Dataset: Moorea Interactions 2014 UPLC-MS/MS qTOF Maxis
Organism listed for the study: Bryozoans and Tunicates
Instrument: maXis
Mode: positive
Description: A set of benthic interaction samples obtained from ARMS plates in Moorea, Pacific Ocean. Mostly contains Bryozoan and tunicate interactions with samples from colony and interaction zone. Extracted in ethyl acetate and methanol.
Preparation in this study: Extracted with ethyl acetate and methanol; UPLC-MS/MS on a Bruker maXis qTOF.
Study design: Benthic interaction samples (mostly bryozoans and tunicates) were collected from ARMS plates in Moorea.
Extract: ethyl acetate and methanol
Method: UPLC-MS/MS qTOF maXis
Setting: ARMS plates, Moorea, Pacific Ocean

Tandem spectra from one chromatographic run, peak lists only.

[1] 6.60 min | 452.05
mz,intensity
280.13,100
281.14,37
298.13,32
343.01,27
89.54,26
223.49,25
265.90,25
268.97,24
400.93,24
353.03,22

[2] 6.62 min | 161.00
mz,intensity
105.01,100
130.97,92
130.98,63
145.99,62
106.00,61
120.99,55
144.98,54
132.99,49
88.01,48
46.29,47

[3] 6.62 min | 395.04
mz,intensity
298.99,100
296.75,52
270.01,48
245.00,48
134.98,45
278.95,45
208.96,43
308.75,43
252.00,42
261.00,41

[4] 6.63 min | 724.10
mz,intensity
183.97,100
583.16,48
584.16,18
445.05,18
177.01,18
420.99,18
103.01,17
364.05,17
120.25,17
165.07,17

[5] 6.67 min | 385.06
mz,intensity
385.06,100
142.99,56
300.67,41
324.15,39
148.02,39
340.99,38
83.72,37
110.98,36
192.88,36
151.88,35

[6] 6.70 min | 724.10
mz,intensity
183.96,100
583.18,48
361.06,26
537.19,25
359.06,20
119.02,19
565.91,18
55.59,17
619.35,17
293.78,17

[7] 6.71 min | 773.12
mz,intensity
183.97,100
773.12,77
207.88,47
714.07,42
771.03,41
167.98,31
59.15,30
621.36,29
105.43,28
164.90,26

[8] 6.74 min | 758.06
mz,intensity
183.96,100
715.05,32
577.21,28
758.06,27
716.06,24
124.92,19
600.36,17
280.98,16
400.92,16
183.99,15

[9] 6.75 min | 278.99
mz,intensity
148.94,100
223.99,55
107.00,36
210.97,35
190.76,31
164.99,30
180.84,27
217.81,27
55.69,26
214.82,24

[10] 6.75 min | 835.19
mz,intensity
183.96,100
145.94,24
436.70,24
184.97,21
701.71,21
835.18,20
835.06,18
87.38,18
623.16,18
754.38,17

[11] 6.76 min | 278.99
mz,intensity
148.93,100
224.00,42
120.96,36
198.84,32
134.86,28
221.80,28
116.86,28
124.93,26
226.90,26
156.08,26

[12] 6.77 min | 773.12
mz,intensity
183.96,100
771.04,70
773.12,59
590.17,55
771.16,48
596.37,38
714.08,35
168.99,28
185.96,28
221.95,27

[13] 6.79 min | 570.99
mz,intensity
300.96,100
293.00,76
301.96,30
291.05,28
290.98,26
499.49,24
84.04,23
330.50,23
233.02,23
311.07,22

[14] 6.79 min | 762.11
mz,intensity
183.96,100
578.23,38
577.21,32
184.97,26
685.71,18
120.89,17
195.96,17
544.99,17
125.59,16
124.93,16

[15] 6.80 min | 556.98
mz,intensity
300.96,100
554.04,82
278.99,63
348.27,57
180.94,53
555.05,42
429.50,41
424.72,39
445.28,37
278.96,37

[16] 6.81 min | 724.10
mz,intensity
583.16,100
584.16,100
183.97,78
364.05,44
445.03,44
133.01,29
456.02,29
365.09,28
488.52,28
131.01,28

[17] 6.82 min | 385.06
mz,intensity
385.07,100
340.98,53
300.71,40
165.93,39
275.96,39
185.98,37
255.22,37
253.72,35
271.00,35
136.85,32

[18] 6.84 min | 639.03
mz,intensity
639.03,100
305.00,37
290.86,24
364.97,24
580.89,22
364.93,21
462.52,21
425.84,20
322.95,20
636.08,20

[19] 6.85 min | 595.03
mz,intensity
595.03,100
300.96,26
595.17,26
448.68,25
293.04,24
250.94,23
266.96,23
340.99,23
102.39,21
292.06,21

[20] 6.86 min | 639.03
mz,intensity
639.02,100
580.90,30
300.96,18
254.96,17
468.84,16
346.73,16
67.31,15
165.42,15
238.91,15
147.03,14

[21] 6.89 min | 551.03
mz,intensity
551.03,100
551.12,14
236.01,13
345.89,11
302.93,10
397.67,10
392.97,10
417.60,10
224.78,9
183.88,9

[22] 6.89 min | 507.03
mz,intensity
507.03,100
154.85,15
437.06,14
505.05,14
391.98,14
153.04,13
180.86,13
292.54,12
235.00,11
433.39,11

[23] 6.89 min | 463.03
mz,intensity
463.03,100
153.00,32
267.51,29
261.00,25
418.94,25
164.93,24
105.01,24
312.14,24
395.05,24
270.00,23

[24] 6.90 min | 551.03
mz,intensity
551.03,100
386.25,37
391.67,33
206.46,33
355.32,32
244.94,31
264.98,31
260.96,29
75.51,29
110.67,29

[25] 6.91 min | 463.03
mz,intensity
463.03,100
463.09,22
438.89,14
253.50,13
288.99,13
95.03,12
460.84,12
154.50,12
252.01,12
164.75,12

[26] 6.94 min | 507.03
mz,intensity
507.02,100
275.99,29
128.22,23
115.82,22
334.99,22
235.99,18
505.03,18
226.83,18
180.97,17
219.90,17

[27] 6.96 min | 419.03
mz,intensity
419.02,100
292.97,25
182.97,22
85.89,20
127.96,20
129.45,20
255.99,20
246.49,19
147.03,18
253.00,18

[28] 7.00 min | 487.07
mz,intensity
487.07,100
107.02,21
192.84,19
487.12,19
338.65,18
439.00,18
238.63,17
258.82,17
358.02,17
263.01,16

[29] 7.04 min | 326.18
mz,intensity
326.18,100
186.11,26
187.11,14
240.14,12
155.14,11
188.98,11
270.74,10
323.75,9
128.96,9
47.36,8

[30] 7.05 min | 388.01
mz,intensity
388.01,100
385.06,60
340.98,53
275.95,29
136.85,26
384.94,25
386.07,24
180.95,18
222.84,18
206.32,18

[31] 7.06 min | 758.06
mz,intensity
183.96,100
758.06,27
715.05,19
577.21,13
163.91,13
120.90,13
716.06,12
579.43,10
185.98,9
293.11,8

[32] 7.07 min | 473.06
mz,intensity
473.06,100
192.94,15
316.01,15
122.97,14
198.94,14
174.91,14
353.63,14
273.46,13
125.02,13
194.95,13

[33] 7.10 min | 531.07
mz,intensity
531.07,100
473.03,40
327.69,37
102.31,34
419.13,34
272.98,32
277.01,32
373.04,32
383.40,31
502.29,30

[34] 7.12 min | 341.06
mz,intensity
341.06,100
193.01,44
341.13,35
177.38,35
280.74,35
312.82,34
147.04,32
155.95,32
225.73,31
206.98,30

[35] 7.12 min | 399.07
mz,intensity
399.07,100
311.00,60
315.02,44
150.90,41
311.03,39
192.46,38
373.97,38
160.98,37
216.87,36
131.18,36

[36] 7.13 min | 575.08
mz,intensity
575.07,100
564.08,30
134.26,29
401.57,28
384.99,28
375.84,27
467.59,27
222.57,27
297.06,27
435.02,26

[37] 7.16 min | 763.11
mz,intensity
183.96,100
577.21,33
578.21,25
763.15,12
459.73,12
298.11,9
63.19,9
437.01,9
576.18,8
352.06,8

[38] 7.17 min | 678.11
mz,intensity
183.96,100
327.93,9
554.43,9
436.98,9
243.29,8
373.93,8
406.06,8
114.12,8
136.06,8
159.02,7

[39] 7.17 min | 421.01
mz,intensity
421.00,100
419.07,73
419.02,53
419.00,52
420.97,52
419.03,48
332.34,48
366.98,48
157.00,47
353.07,47

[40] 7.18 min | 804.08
mz,intensity
183.96,100
184.97,11
804.09,11
746.09,10
529.01,9
436.98,9
273.86,9
767.07,9
802.04,9
544.54,9

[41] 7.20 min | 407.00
mz,intensity
405.05,100
183.96,84
198.85,70
67.95,60
152.93,60
156.46,60
347.00,54
298.37,53
292.74,52
340.98,51

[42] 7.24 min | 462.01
mz,intensity
462.00,100
247.99,68
274.53,64
304.42,62
319.10,52
349.94,50
225.99,50
248.49,49
459.04,49
220.01,47

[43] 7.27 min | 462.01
mz,intensity
462.01,100
459.99,51
208.01,41
181.02,39
402.02,39
202.00,37
343.98,33
247.98,33
124.93,31
151.03,29

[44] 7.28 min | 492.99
mz,intensity
492.98,100
433.01,78
339.41,54
493.05,54
91.00,52
434.01,46
364.92,46
394.27,46
192.96,45
219.98,43

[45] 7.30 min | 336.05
mz,intensity
223.99,100
336.05,24
194.97,20
152.02,19
320.84,14
47.11,13
66.77,12
78.35,12
169.62,12
242.76,12

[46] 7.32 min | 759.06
mz,intensity
183.96,100
577.21,27
715.04,15
578.21,13
163.92,13
595.15,9
759.06,9
163.92,8
184.96,7
360.08,7

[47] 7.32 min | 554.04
mz,intensity
554.04,100
276.97,68
419.60,49
302.03,45
385.44,43
172.98,42
323.02,41
437.56,40
535.06,40
504.97,39

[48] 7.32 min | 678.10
mz,intensity
183.96,100
388.02,31
148.29,22
446.93,20
121.40,19
674.98,19
547.99,18
65.74,18
377.04,18
372.91,18

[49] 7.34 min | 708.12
mz,intensity
183.97,100
708.12,34
79.66,18
421.01,17
166.53,14
128.97,13
706.06,13
222.96,13
480.05,13
593.37,12

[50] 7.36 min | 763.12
mz,intensity
183.96,100
577.21,37
184.97,17
578.22,13
167.98,11
277.13,8
760.15,8
136.73,8
118.89,8
425.01,8

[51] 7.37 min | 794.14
mz,intensity
183.97,100
791.09,23
184.97,19
732.07,13
184.99,12
141.51,12
720.34,12
790.10,10
169.57,10
790.98,10

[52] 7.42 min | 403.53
mz,intensity
342.99,100
183.97,88
374.58,84
344.00,81
134.92,69
340.97,69
362.96,65
283.10,64
317.01,63
326.96,63

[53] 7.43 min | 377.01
mz,intensity
172.01,100
157.45,92
206.80,80
300.87,72
263.01,68
305.06,68
376.99,67
303.04,66
374.97,64
102.67,63

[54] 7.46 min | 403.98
mz,intensity
183.96,100
342.99,59
162.85,55
223.93,53
139.44,43
354.15,43
334.99,41
112.92,38
289.70,38
147.17,36

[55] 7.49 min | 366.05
mz,intensity
212.00,100
149.01,63
176.00,57
121.03,54
94.77,42
166.02,40
106.00,40
107.02,38
134.02,37
144.10,35

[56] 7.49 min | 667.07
mz,intensity
388.02,100
389.02,27
390.02,12
391.05,9
405.05,8
74.91,7
572.47,7
389.27,7
205.04,7
272.55,7

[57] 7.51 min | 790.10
mz,intensity
183.97,100
731.07,27
790.11,17
787.13,14
420.99,13
788.15,12
184.97,10
235.00,10
165.03,10
786.16,10

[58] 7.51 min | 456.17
mz,intensity
283.10,100
200.08,86
293.00,50
198.85,48
247.74,35
252.49,35
180.40,34
56.63,32
253.50,32
295.02,31

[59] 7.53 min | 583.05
mz,intensity
583.04,100
302.03,35
193.01,29
303.09,25
283.94,23
50.72,23
157.01,23
140.98,23
170.01,23
274.53,23

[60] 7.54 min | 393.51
mz,intensity
366.97,100
172.01,93
241.82,93
269.04,83
61.87,75
158.45,75
354.92,75
257.89,71
262.97,69
391.17,69

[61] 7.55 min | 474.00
mz,intensity
474.00,100
238.00,91
301.96,77
414.02,75
202.01,70
387.09,58
361.94,55
215.01,50
259.52,48
121.01,47

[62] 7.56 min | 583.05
mz,intensity
215.02,100
580.08,90
402.02,77
580.06,77
387.52,75
221.06,74
568.44,74
580.98,72
322.97,70
342.99,68

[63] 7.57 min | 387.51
mz,intensity
340.98,100
358.97,35
384.95,33
385.06,32
313.41,29
265.89,28
48.25,28
247.95,26
340.19,25
149.05,25

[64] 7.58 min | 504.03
mz,intensity
504.04,100
331.99,53
244.09,42
444.04,39
408.55,37
208.02,32
196.97,31
340.98,31
238.01,30
445.07,30

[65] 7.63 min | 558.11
mz,intensity
558.11,100
183.96,59
256.11,50
379.03,47
313.93,39
398.64,38
248.97,38
349.66,38
288.75,37
343.00,37

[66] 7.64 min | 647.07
mz,intensity
335.02,100
336.03,28
645.06,27
337.03,24
319.01,24
225.97,24
335.10,24
423.99,23
160.03,21
337.91,21

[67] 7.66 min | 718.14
mz,intensity
183.96,100
378.05,21
339.09,20
359.05,19
117.74,16
421.01,16
71.84,15
503.99,14
238.77,13
252.08,13

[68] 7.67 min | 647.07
mz,intensity
335.02,100
336.02,25
284.28,15
111.35,15
303.35,15
612.58,14
183.88,13
329.69,13
333.09,13
108.99,12

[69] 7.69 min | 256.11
mz,intensity
256.11,100
95.03,42
201.89,40
96.87,36
234.80,35
116.25,35
125.03,35
134.97,35
149.86,35
130.04,33

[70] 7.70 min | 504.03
mz,intensity
504.03,100
331.97,55
256.97,55
437.05,52
390.98,50
445.05,50
320.90,45
335.02,45
414.04,44
146.21,42

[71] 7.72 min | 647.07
mz,intensity
335.02,100
336.03,19
333.09,15
319.03,14
456.09,12
332.80,11
367.79,11
152.99,9
338.94,9
530.98,9

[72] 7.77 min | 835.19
mz,intensity
183.96,100
184.97,12
835.19,12
504.04,9
670.26,5
421.00,5
552.92,5
104.05,5
203.96,5
505.07,5

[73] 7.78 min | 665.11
mz,intensity
335.02,100
336.02,24
521.18,23
183.97,14
336.91,11
353.06,11
522.20,9
289.25,8
426.66,8
523.18,8

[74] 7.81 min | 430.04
mz,intensity
430.04,100
202.90,45
234.47,45
111.05,41
111.95,40
295.54,40
375.09,38
183.97,37
393.06,37
211.96,36

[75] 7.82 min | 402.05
mz,intensity
152.97,100
342.99,92
335.02,87
153.97,57
361.00,57
340.98,44
382.02,43
240.47,41
183.04,40
104.05,39

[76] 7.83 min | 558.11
mz,intensity
558.10,100
262.53,68
277.01,62
256.11,59
432.02,43
264.95,42
264.98,42
234.02,41
105.02,40
159.03,40

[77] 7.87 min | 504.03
mz,intensity
504.03,100
391.97,97
165.99,91
163.02,90
203.07,82
231.02,79
444.06,77
119.01,74
323.42,70
75.03,69

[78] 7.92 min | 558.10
mz,intensity
558.10,100
256.11,75
558.05,57
183.96,49
288.76,40
547.01,33
248.96,32
407.48,32
376.98,30
332.97,30

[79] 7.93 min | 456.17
mz,intensity
200.08,100
283.10,75
201.08,32
456.17,28
284.10,26
218.08,16
135.25,9
342.97,9
261.50,9
140.95,8

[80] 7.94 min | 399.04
mz,intensity
152.96,100
124.99,21
174.85,16
326.93,16
331.03,16
134.82,14
96.86,14
247.51,13
164.01,13
340.98,13

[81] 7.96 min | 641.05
mz,intensity
639.05,100
641.06,89
580.89,61
331.03,46
581.90,46
636.93,45
638.05,45
637.05,33
252.04,27
186.02,27

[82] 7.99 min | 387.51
mz,intensity
340.98,100
341.98,32
325.01,25
384.99,25
358.97,24
68.82,23
298.13,22
334.99,22
89.90,21
378.13,21

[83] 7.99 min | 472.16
mz,intensity
283.10,100
284.10,24
285.10,16
472.15,7
315.02,7
202.75,6
193.44,6
110.96,6
135.59,6
401.05,6

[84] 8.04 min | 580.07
mz,intensity
580.07,100
381.14,24
122.97,22
147.92,22
192.97,21
417.12,21
188.04,21
109.00,20
376.11,19
402.04,19

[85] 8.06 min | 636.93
mz,intensity
580.90,100
636.92,37
637.04,31
581.90,25
582.90,23
392.85,23
526.87,22
525.88,20
325.08,20
524.87,20

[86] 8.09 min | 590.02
mz,intensity
590.01,100
588.00,59
222.96,39
349.98,35
155.18,34
393.97,34
149.47,33
292.74,33
362.06,33
480.98,33

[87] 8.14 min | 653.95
mz,intensity
580.91,100
183.97,91
636.93,75
651.03,72
581.89,66
638.93,64
524.87,56
515.08,54
521.33,54
261.07,53

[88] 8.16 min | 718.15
mz,intensity
183.97,100
339.09,19
715.02,15
184.97,15
716.01,14
718.03,13
576.17,10
137.93,10
131.02,10
564.30,9

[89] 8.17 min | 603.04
mz,intensity
603.04,100
543.05,79
291.99,48
490.99,33
521.09,33
325.02,27
292.99,26
192.97,24
173.04,22
204.81,21

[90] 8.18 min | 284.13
mz,intensity
284.13,100
224.53,59
51.52,58
251.94,46
72.25,45
102.03,45
116.04,45
192.90,45
68.35,43
158.05,42

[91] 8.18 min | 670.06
mz,intensity
670.06,100
381.50,67
294.04,57
285.43,55
215.02,54
621.08,52
297.33,51
389.04,50
603.13,49
368.96,46

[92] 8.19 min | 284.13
mz,intensity
284.13,100
87.76,30
213.64,30
273.95,30
148.94,29
159.03,29
159.99,29
142.99,29
130.04,28
247.95,28

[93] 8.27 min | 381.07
mz,intensity
183.97,100
342.99,64
360.98,51
118.85,48
154.87,38
137.07,36
53.54,33
97.02,33
333.04,32
112.99,31

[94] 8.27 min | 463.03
mz,intensity
350.97,100
249.99,99
463.02,84
190.96,40
308.99,40
105.01,39
208.01,39
123.97,34
187.92,33
448.92,31

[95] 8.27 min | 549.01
mz,intensity
549.01,100
489.02,68
376.97,29
378.00,29
547.06,26
402.05,25
436.95,22
546.04,20
283.51,20
377.97,18

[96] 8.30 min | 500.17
mz,intensity
311.11,100
283.09,59
312.11,13
304.01,12
139.04,11
496.53,11
442.03,11
283.13,11
370.04,10
362.55,10

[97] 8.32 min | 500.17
mz,intensity
311.11,100
283.09,50
312.11,34
284.10,26
148.97,13
243.07,13
496.95,13
284.16,13
132.81,12
500.07,12

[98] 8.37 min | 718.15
mz,intensity
183.96,100
339.09,15
716.00,9
718.02,9
714.06,8
576.15,8
137.98,8
402.04,7
332.94,7
658.04,7

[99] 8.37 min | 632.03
mz,intensity
226.82,100
632.03,96
250.94,86
575.01,72
630.02,60
324.97,59
268.95,54
291.76,54
572.05,50
123.02,45

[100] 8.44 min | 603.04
mz,intensity
603.04,100
543.05,66
603.10,54
521.08,51
544.05,45
273.99,44
429.12,40
283.06,39
438.08,38
495.58,38

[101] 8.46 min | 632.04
mz,intensity
632.04,100
629.04,87
630.03,39
250.94,34
519.98,33
208.96,30
572.04,30
630.12,26
152.98,26
217.02,23

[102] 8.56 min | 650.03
mz,intensity
589.01,100
590.05,90
647.05,87
478.00,83
81.62,78
650.03,75
191.04,66
273.06,64
285.07,64
158.87,63

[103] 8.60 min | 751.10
mz,intensity
183.96,100
563.20,27
609.16,19
704.05,13
747.08,13
564.21,11
606.13,10
385.04,10
751.09,10
705.04,9

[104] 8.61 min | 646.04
mz,intensity
644.03,100
646.04,66
584.04,35
590.04,32
319.96,31
191.44,21
569.07,18
263.97,18
273.01,18
463.02,18

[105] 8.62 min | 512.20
mz,intensity
256.11,100
512.19,73
283.09,71
284.10,14
257.12,11
298.12,10
285.09,8
508.97,7
64.83,7
259.62,7

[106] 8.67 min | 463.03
mz,intensity
463.03,100
461.00,16
251.50,13
460.64,13
350.96,13
405.04,12
337.05,12
214.04,12
224.94,12
361.01,11

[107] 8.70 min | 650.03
mz,intensity
647.04,100
590.05,84
222.96,72
646.04,72
568.09,62
282.94,61
650.03,53
569.09,49
280.99,44
476.96,43

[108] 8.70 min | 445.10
mz,intensity
445.10,100
268.39,17
206.91,14
176.91,13
442.10,13
137.06,12
252.99,12
153.04,12
158.99,12
386.00,12

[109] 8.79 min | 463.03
mz,intensity
463.03,100
350.97,76
351.01,13
276.94,10
352.97,9
351.97,7
238.91,7
350.89,7
313.25,7
251.02,6

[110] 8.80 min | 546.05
mz,intensity
546.05,100
477.03,31
544.04,29
433.99,22
224.94,15
224.97,13
180.98,13
206.94,13
489.02,13
192.98,12

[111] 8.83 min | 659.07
mz,intensity
659.06,100
521.19,48
599.08,29
600.08,25
657.03,21
465.06,21
352.99,19
578.12,16
252.00,15
657.07,13

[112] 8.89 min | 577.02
mz,intensity
577.03,100
464.97,45
284.10,42
574.04,41
304.02,36
300.11,36
210.97,35
258.10,35
270.94,33
346.85,33

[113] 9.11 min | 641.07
mz,intensity
477.03,100
641.06,50
334.99,27
478.03,23
316.99,19
336.00,17
572.04,16
413.02,16
573.04,13
639.07,13

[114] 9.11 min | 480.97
mz,intensity
413.02,100
300.96,39
188.90,28
170.91,26
414.02,24
479.08,16
303.00,13
301.96,12
415.03,11
126.69,10

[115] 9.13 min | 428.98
mz,intensity
158.86,100
391.05,59
264.92,51
275.00,50
334.02,43
226.90,41
429.03,41
301.16,40
165.95,38
173.03,37

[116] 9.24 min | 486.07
mz,intensity
486.09,100
374.02,55
375.03,11
261.96,8
243.96,3
375.07,2
376.03,2
262.96,2
255.68,2
216.82,2

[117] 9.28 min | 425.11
mz,intensity
425.12,100
105.98,13
183.97,13
201.01,11
123.05,11
240.78,11
394.94,11
299.10,11
179.04,10
137.02,10

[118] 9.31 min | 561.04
mz,intensity
561.05,100
558.12,47
559.12,36
561.23,27
448.99,22
434.98,21
256.11,20
217.00,19
555.93,19
218.80,19
